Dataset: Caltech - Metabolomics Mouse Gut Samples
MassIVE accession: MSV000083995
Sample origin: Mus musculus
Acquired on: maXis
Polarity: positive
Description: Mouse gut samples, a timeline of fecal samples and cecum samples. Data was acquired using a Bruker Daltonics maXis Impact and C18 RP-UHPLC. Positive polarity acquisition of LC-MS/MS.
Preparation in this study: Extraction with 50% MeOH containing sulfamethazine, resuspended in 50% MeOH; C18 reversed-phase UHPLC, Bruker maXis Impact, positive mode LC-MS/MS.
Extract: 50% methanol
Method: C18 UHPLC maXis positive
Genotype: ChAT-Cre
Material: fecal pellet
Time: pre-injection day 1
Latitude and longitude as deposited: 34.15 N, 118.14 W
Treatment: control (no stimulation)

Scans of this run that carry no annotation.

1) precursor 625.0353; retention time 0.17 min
m/z (Th)	Abund
393.9691	0.027
455.9855	0.023
475.9933	0.022
477.9890	0.041
540.0053	0.108
558.0167	0.037
622.0287	1.000
623.0319	0.184

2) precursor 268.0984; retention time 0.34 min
m/z (Th)	Abund
70.0638	0.024
119.0358	0.036
135.0285	0.029
136.0599	1.000
137.0438	0.097
150.0567	0.038
151.0505	0.024
152.0547	0.108
179.0431	0.318
180.0477	0.028
197.0539	0.262
198.0584	0.034
220.0926	0.024

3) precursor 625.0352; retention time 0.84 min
m/z (Th)	Abund
393.9690	0.025
455.9863	0.023
475.9948	0.026
477.9873	0.049
540.0061	0.107
558.0173	0.036
622.0287	1.000
623.0319	0.186

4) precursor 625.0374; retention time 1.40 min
m/z (Th)	Abund
393.9702	0.026
455.9860	0.022
475.9941	0.033
477.9899	0.048
540.0056	0.125
558.0163	0.042
622.0289	1.000
623.0316	0.198

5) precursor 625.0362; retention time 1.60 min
m/z (Th)	Abund
331.9505	0.021
393.9698	0.032
413.9762	0.021
415.9714	0.021
455.9854	0.022
475.9935	0.025
477.9884	0.050
540.0054	0.134
558.0175	0.041
622.0287	1.000
623.0314	0.189

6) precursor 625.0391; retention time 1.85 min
m/z (Th)	Abund
393.9693	0.028
415.9723	0.021
455.9854	0.023
475.9943	0.029
477.9880	0.047
540.0048	0.121
558.0162	0.040
622.0286	1.000
623.0315	0.210

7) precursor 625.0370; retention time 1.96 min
m/z (Th)	Abund
393.9700	0.035
455.9879	0.024
475.9936	0.027
477.9887	0.054
540.0059	0.139
558.0160	0.044
622.0285	1.000
623.0322	0.211

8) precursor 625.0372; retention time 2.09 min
m/z (Th)	Abund
393.9683	0.027
455.9878	0.022
475.9932	0.025
477.9878	0.048
540.0062	0.118
558.0156	0.038
622.0287	1.000
623.0317	0.194

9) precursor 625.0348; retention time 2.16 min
m/z (Th)	Abund
393.9691	0.025
475.9923	0.025
477.9890	0.045
540.0062	0.110
558.0157	0.033
622.0292	1.000
623.0321	0.182

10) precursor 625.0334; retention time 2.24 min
m/z (Th)	Abund
393.9694	0.033
455.9872	0.024
475.9933	0.033
477.9881	0.045
540.0063	0.112
558.0146	0.034
622.0286	1.000
623.0312	0.203

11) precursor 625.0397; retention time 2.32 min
m/z (Th)	Abund
331.9513	0.022
393.9694	0.029
413.9777	0.020
455.9880	0.023
475.9926	0.030
477.9886	0.053
540.0058	0.119
558.0148	0.043
622.0286	1.000
623.0317	0.197

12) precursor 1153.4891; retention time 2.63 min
m/z (Th)	Abund
100.0748	0.112
110.0604	0.074
190.1051	1.000
191.1089	0.139
218.0633	0.647
286.0914	0.120
302.0862	0.061
304.1013	0.185
328.1018	0.154
346.1127	0.424
347.1174	0.068
364.1246	0.245
365.1307	0.079
1153.4912	0.167

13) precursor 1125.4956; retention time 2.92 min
m/z (Th)	Abund
100.0747	0.116
110.0587	0.083
158.0811	0.092
190.1054	1.000
191.1103	0.082
218.0638	0.504
286.0923	0.202
304.0999	0.078
310.0916	0.091
328.0997	0.079
346.1110	0.282
364.1213	0.314
510.1851	0.173
1125.4875	0.203

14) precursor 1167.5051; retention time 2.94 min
m/z (Th)	Abund
100.0740	0.109
126.0546	0.063
140.0679	0.069
158.0790	0.061
190.1055	1.000
191.1087	0.092
200.0537	0.062
218.0636	0.364
286.0911	0.172
304.1032	0.129
328.1014	0.079
346.1115	0.258
364.1228	0.213
1167.5033	0.180

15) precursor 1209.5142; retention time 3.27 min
m/z (Th)	Abund
126.0512	0.068
138.0545	0.091
182.0448	0.078
190.1045	1.000
191.1089	0.119
200.0522	0.129
218.0631	0.342
219.0664	0.074
286.0892	0.171
304.1026	0.075
328.1039	0.084
346.1130	0.294
364.1237	0.138
1209.5170	0.097

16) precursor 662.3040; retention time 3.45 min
m/z (Th)	Abund
163.0604	0.057
294.2092	0.047
329.1450	0.105
335.1367	0.150
336.1386	0.070
474.2018	0.191
475.2021	0.150
476.2187	0.108
615.2772	1.000
616.2780	0.416
617.2874	0.117
622.0286	0.126

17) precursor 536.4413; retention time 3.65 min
m/z (Th)	Abund
72.0812	0.029
180.1049	0.022
448.3387	0.207
449.3457	0.120
465.3695	0.021
519.4207	0.198
520.4155	0.075
536.4426	1.000

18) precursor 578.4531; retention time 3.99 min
m/z (Th)	Abund
100.0729	0.052
448.3442	0.138
449.3514	0.059
515.1317	0.028
560.4426	0.080
561.4437	0.045
578.4528	1.000

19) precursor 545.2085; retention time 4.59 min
m/z (Th)	Abund
299.1723	1.000
300.1777	0.460
301.1859	0.071
393.2049	0.070
409.1783	0.135
411.2250	0.084
423.2534	0.113
429.2284	0.145
429.2953	0.190
430.3002	0.081
447.2380	0.116
509.1768	0.097
527.1976	0.246
543.3242	0.120

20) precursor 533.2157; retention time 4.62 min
m/z (Th)	Abund
142.9365	1.000
144.9345	0.091
145.1333	0.065
159.1163	0.081
397.3144	0.100
413.2727	0.063
414.2610	0.059
415.3150	0.330
416.3259	0.112
417.2351	0.126
418.2371	0.073
447.2489	0.069
531.3057	0.061
533.2195	0.141

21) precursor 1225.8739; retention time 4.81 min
m/z (Th)	Abund
337.2508	0.056
355.2619	0.712
356.2656	0.180
357.2675	0.025
373.2723	1.000
374.2755	0.267
375.2779	0.034
391.2825	0.182
392.2861	0.043
409.2927	0.035
817.5826	0.047
818.5857	0.027

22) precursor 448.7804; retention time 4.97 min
m/z (Th)	Abund
95.0835	0.071
147.1142	0.071
159.1140	0.282
161.1294	0.106
213.1624	0.098
335.2380	0.074
337.2476	0.112
353.2487	0.143
355.2642	0.368
411.2203	0.186
429.2305	0.616
430.2287	0.108
445.2194	0.171
447.2406	1.000

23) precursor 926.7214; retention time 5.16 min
m/z (Th)	Abund
517.2866	0.041
924.7057	0.061
926.7256	1.000

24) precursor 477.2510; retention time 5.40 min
m/z (Th)	Abund
149.0950	0.023
159.1171	0.025
395.2237	0.145
396.2286	0.037
413.2383	0.213
414.2391	0.035
431.2442	0.817
432.2484	0.276
433.2485	0.040
435.2325	0.031
449.2569	1.000
450.2616	0.369
451.2597	0.050
467.2683	0.022

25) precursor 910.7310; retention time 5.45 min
m/z (Th)	Abund
413.2637	0.022
435.2530	0.036
910.7281	1.000

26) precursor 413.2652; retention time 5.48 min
m/z (Th)	Abund
95.0856	0.038
118.0858	0.036
357.2753	0.034
413.2660	1.000

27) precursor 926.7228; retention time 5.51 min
m/z (Th)	Abund
908.7274	0.013
909.7598	0.006
910.7213	0.006
926.7231	1.000

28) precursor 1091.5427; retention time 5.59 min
m/z (Th)	Abund
507.1373	0.111
767.2086	0.040
1091.5408	1.000

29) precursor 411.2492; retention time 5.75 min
m/z (Th)	Abund
95.0831	0.015
411.2494	1.000

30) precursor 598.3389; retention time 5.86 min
m/z (Th)	Abund
147.1144	0.068
162.0529	1.000
163.0568	0.102
190.0487	0.508
208.0580	0.697
209.0633	0.074
245.1518	0.047
319.2442	0.056
355.2617	0.433
356.2653	0.136
512.3168	0.045
529.3138	0.050
559.2942	0.064
577.3090	0.068

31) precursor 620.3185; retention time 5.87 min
m/z (Th)	Abund
230.0399	0.113
289.9410	0.075
331.9526	0.115
351.9598	0.063
393.9715	0.217
413.9723	0.098
415.9717	0.131
455.9867	0.189
475.9933	0.197
477.9894	0.380
540.0056	1.000
541.0060	0.083
558.0161	0.320
620.3223	0.068

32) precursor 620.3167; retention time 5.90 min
m/z (Th)	Abund
269.9358	0.058
289.9414	0.059
331.9521	0.141
351.9606	0.073
393.9681	0.230
413.9744	0.100
415.9735	0.164
455.9866	0.197
457.9809	0.058
475.9935	0.207
477.9891	0.387
540.0054	1.000
541.0095	0.117
558.0159	0.369

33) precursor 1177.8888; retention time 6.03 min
m/z (Th)	Abund
339.2672	0.062
357.2776	1.000
358.2808	0.260
359.2845	0.033
375.2882	0.169
376.2911	0.042
767.5844	0.023
785.5933	0.119
786.5964	0.063

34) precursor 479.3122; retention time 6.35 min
m/z (Th)	Abund
395.2363	0.065
479.3109	1.000

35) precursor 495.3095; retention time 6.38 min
m/z (Th)	Abund
124.9973	0.045
184.0733	0.082
287.2404	0.034
495.3086	1.000

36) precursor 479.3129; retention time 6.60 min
m/z (Th)	Abund
479.3098	1.000

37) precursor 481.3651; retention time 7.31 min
m/z (Th)	Abund
95.0850	0.137
109.0999	0.160
135.1173	0.147
149.1314	0.153
159.1137	0.132
161.1298	0.147
163.1472	0.145
175.1453	0.144
189.1626	0.179
203.1796	0.140
229.1930	0.160
423.3612	0.208
441.3730	0.194
481.3641	1.000

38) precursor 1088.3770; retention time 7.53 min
m/z (Th)	Abund
467.3519	0.483
468.2970	0.038
468.3516	0.254
469.3583	0.057
485.3566	0.047
644.0112	1.000
645.0092	0.139

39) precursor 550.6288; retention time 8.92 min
m/z (Th)	Abund
80.9450	0.050
298.3471	0.068
550.6288	1.000

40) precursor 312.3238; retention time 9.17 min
m/z (Th)	Abund
88.0764	0.112
102.0887	0.063
116.1056	0.054
312.3260	1.000

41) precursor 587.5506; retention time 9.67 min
m/z (Th)	Abund
80.9490	0.012
184.8837	0.012
587.5496	1.000

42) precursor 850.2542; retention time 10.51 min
m/z (Th)	Abund
223.0629	0.177
281.0505	0.168
285.0056	0.118
299.0616	0.276
341.0176	0.189
355.0691	1.000
356.0710	0.304
357.0691	0.166
359.0282	0.290
360.0279	0.095
371.0967	0.363
372.0976	0.142
429.0881	0.256
430.0884	0.111

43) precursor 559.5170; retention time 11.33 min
m/z (Th)	Abund
559.3834	0.111
559.5151	1.000

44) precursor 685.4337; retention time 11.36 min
m/z (Th)	Abund
559.5166	0.025
685.4363	1.000

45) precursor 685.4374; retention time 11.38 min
m/z (Th)	Abund
559.5133	0.012
685.4374	1.000

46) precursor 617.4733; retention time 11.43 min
m/z (Th)	Abund
289.9444	0.059
393.9719	0.046
415.9764	0.055
455.9987	0.094
457.9832	0.046
477.9866	0.063
539.9646	0.091
540.0092	0.257
541.0038	0.052
558.0171	0.155
559.5179	1.000
560.5176	0.396
561.5261	0.107
615.5826	0.084

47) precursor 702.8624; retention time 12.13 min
m/z (Th)	Abund
90.9746	0.051
158.9620	0.230
226.9489	1.000
227.9523	0.028
294.9377	0.051
362.9252	0.222
430.9117	0.078

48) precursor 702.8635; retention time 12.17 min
m/z (Th)	Abund
90.9760	0.100
158.9604	0.163
226.9494	1.000
282.8869	0.049
294.9368	0.072
362.9242	0.138
430.9090	0.104

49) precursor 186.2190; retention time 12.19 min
m/z (Th)	Abund
98.9597	0.157
100.9546	0.075
114.9536	0.149
115.9619	0.103
116.9711	1.000
117.9780	0.151
118.9651	0.385
119.9690	0.063
126.9647	0.592
127.9686	0.049
128.9599	0.113
130.9482	0.102
139.9896	0.049
148.9591	0.126
